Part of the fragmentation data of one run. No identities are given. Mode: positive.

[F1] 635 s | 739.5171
m_z = [87.0493, 99.0854, 115.0788, 117.0955, 157.1270, 175.1368, 233.1778, 389.2527, 403.2522, 409.2724, 438.2896, 447.2977, 461.2952, 505.3393, 621.4217, 735.8224, 736.1665, 736.2503, 736.4995, 736.7525, 736.8373, 737.5034];
height = [0.33, 0.47, 0.31, 0.82, 0.39, 0.76, 0.42, 0.36, 0.31, 0.31, 0.30, 0.36, 0.35, 0.35, 0.30, 0.38, 0.55, 0.51, 1.00, 0.37, 0.31, 0.53];

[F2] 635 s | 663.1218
m_z = [99.0858, 117.0962, 157.1253, 175.1357, 380.2518, 389.2536, 402.2634, 409.2693, 431.2862, 433.2807, 438.2902, 447.2943, 460.3069, 467.3157, 489.3254, 491.3233, 505.3392, 549.3676, 563.3809, 607.4074, 621.4189, 663.1230];
height = [0.06, 0.09, 0.04, 0.05, 0.04, 0.06, 0.08, 0.06, 0.04, 0.08, 0.08, 0.09, 0.08, 0.06, 0.06, 0.06, 0.07, 0.05, 0.06, 0.04, 0.07, 1.00];

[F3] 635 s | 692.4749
m_z = [117.0959, 175.1359, 380.2489, 405.2510, 438.2888, 446.2873, 447.2878, 463.2884, 467.3130, 475.3095, 505.3400, 621.4185, 679.4658, 688.7212, 688.9682, 689.2183, 689.4592, 689.7108, 689.9600, 690.2064, 690.4599, 692.4729];
height = [0.11, 0.06, 0.09, 0.07, 0.07, 0.07, 0.09, 0.06, 0.07, 0.07, 0.07, 0.09, 0.10, 0.09, 0.28, 0.17, 0.39, 0.51, 0.45, 0.27, 0.17, 1.00];

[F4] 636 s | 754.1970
m_z = [87.0495, 99.0860, 117.0949, 157.1269, 175.1368, 186.1262, 233.1775, 389.2517, 396.2439, 409.2755, 438.2933, 447.2933, 496.3297, 505.3377, 512.3303, 563.3798, 599.3873, 621.4250, 679.4589, 737.5055, 750.5076, 750.8365];
height = [0.33, 0.45, 1.00, 0.37, 0.82, 0.44, 0.45, 0.42, 0.38, 0.34, 0.34, 0.47, 0.37, 0.58, 0.40, 0.56, 0.32, 0.39, 0.62, 0.53, 0.34, 0.45];

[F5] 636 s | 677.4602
m_z = [99.0849, 117.0956, 157.1243, 175.1359, 186.1270, 380.2499, 389.2513, 395.2511, 409.2701, 419.2627, 424.2755, 438.2884, 447.2921, 467.3108, 496.3306, 505.3328, 511.3364, 525.3556, 563.3768, 621.4175, 651.4293, 677.4601];
height = [0.06, 0.15, 0.05, 0.07, 0.05, 0.05, 0.07, 0.05, 0.07, 0.06, 0.06, 0.08, 0.06, 0.05, 0.05, 0.09, 0.06, 0.05, 0.07, 0.07, 0.05, 1.00];

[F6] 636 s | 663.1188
m_z = [117.0945, 175.1362, 373.2374, 375.2345, 380.2469, 389.2514, 402.2609, 409.2661, 431.2833, 433.2742, 438.2877, 447.2933, 460.3049, 467.3127, 489.3222, 491.3220, 496.3305, 505.3339, 563.3781, 607.3999, 621.4174, 663.1196];
height = [0.08, 0.05, 0.03, 0.05, 0.04, 0.07, 0.05, 0.05, 0.06, 0.06, 0.05, 0.06, 0.05, 0.04, 0.04, 0.06, 0.04, 0.06, 0.04, 0.04, 0.04, 1.00];

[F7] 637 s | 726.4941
m_z = [99.0852, 115.0799, 117.0943, 157.1236, 175.1367, 186.1288, 233.1774, 381.2376, 389.2512, 391.2330, 409.2683, 410.2580, 424.2740, 439.2816, 447.2927, 467.3099, 468.3024, 563.3805, 621.4210, 679.4645, 724.9879, 726.4932];
height = [0.04, 0.04, 0.04, 0.04, 0.06, 0.03, 0.04, 0.04, 0.04, 0.04, 0.05, 0.04, 0.04, 0.04, 0.05, 0.04, 0.04, 0.05, 0.04, 0.04, 0.07, 1.00];

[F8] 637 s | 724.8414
m_z = [87.0485, 99.0843, 117.0953, 157.1248, 175.1356, 233.1766, 313.2007, 405.2509, 409.2683, 410.2585, 439.2772, 447.2905, 468.3017, 497.3214, 505.3358, 526.3444, 565.3545, 621.4203, 623.3981, 679.4584, 721.4823, 721.8252];
height = [0.67, 0.54, 1.00, 0.60, 0.80, 0.43, 0.41, 0.37, 0.36, 0.48, 0.45, 0.38, 0.45, 0.41, 0.52, 0.54, 0.39, 0.42, 0.39, 0.49, 0.68, 0.51];

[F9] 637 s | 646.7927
m_z = [117.0956, 175.1359, 186.1283, 215.1457, 331.2099, 371.2419, 380.2444, 389.2529, 409.2702, 438.2885, 438.7926, 447.2924, 467.3132, 467.8116, 496.3320, 505.3359, 563.3746, 564.3862, 621.4168, 643.4347, 643.7706, 644.1111];
height = [0.54, 0.59, 0.29, 0.32, 0.32, 0.39, 0.48, 0.71, 0.66, 0.60, 0.27, 1.00, 0.34, 0.30, 0.49, 0.78, 0.69, 0.28, 0.68, 0.47, 0.50, 0.38];

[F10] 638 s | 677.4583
m_z = [99.0867, 115.0782, 117.0946, 175.1361, 371.2409, 380.2466, 389.2507, 409.2648, 419.2620, 447.2918, 453.2919, 467.3063, 467.8102, 482.3172, 496.3326, 505.3342, 525.3491, 563.3708, 583.3898, 621.4135, 675.4395, 677.4572];
height = [0.04, 0.05, 0.11, 0.08, 0.05, 0.06, 0.08, 0.05, 0.06, 0.08, 0.05, 0.05, 0.05, 0.06, 0.04, 0.08, 0.04, 0.07, 0.04, 0.07, 0.05, 1.00];

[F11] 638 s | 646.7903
m_z = [117.0941, 157.1069, 175.1364, 186.1264, 233.1752, 313.1986, 351.2229, 371.2404, 380.2479, 389.2512, 409.2687, 409.7703, 438.2879, 447.2935, 467.3075, 496.3273, 505.3334, 525.3532, 525.8539, 554.3714, 563.3744, 621.4158];
height = [0.66, 0.23, 0.46, 0.31, 0.24, 0.23, 0.24, 0.24, 0.29, 0.51, 0.66, 0.25, 0.50, 1.00, 0.35, 0.45, 0.79, 0.33, 0.23, 0.22, 0.48, 0.62];

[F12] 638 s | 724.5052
m_z = [87.0484, 99.0853, 117.0941, 175.1356, 186.1276, 233.1778, 389.2510, 409.2699, 410.2553, 439.2781, 447.2927, 468.3005, 497.3177, 505.3342, 526.3371, 563.3762, 565.3552, 621.4136, 679.4611, 681.4485, 721.1454, 721.4789];
height = [0.37, 0.41, 1.00, 0.88, 0.38, 0.36, 0.41, 0.33, 0.47, 0.37, 0.75, 0.38, 0.35, 0.60, 0.33, 0.42, 0.38, 0.45, 0.49, 0.37, 0.56, 0.75];

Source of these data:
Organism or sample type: Mus musculus
Mass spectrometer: impact
Sample: treatment: Trypanosoma cruzi infection (CL+Luc); time: day 0 post-infection; infection phase: pre; material: feces; extract: 50% methanol; health: Chagas disease (infected); method: LC-MS C18 positive ESI, maXis Impact; latitude and longitude as deposited: 32.84 N, 117.26 W
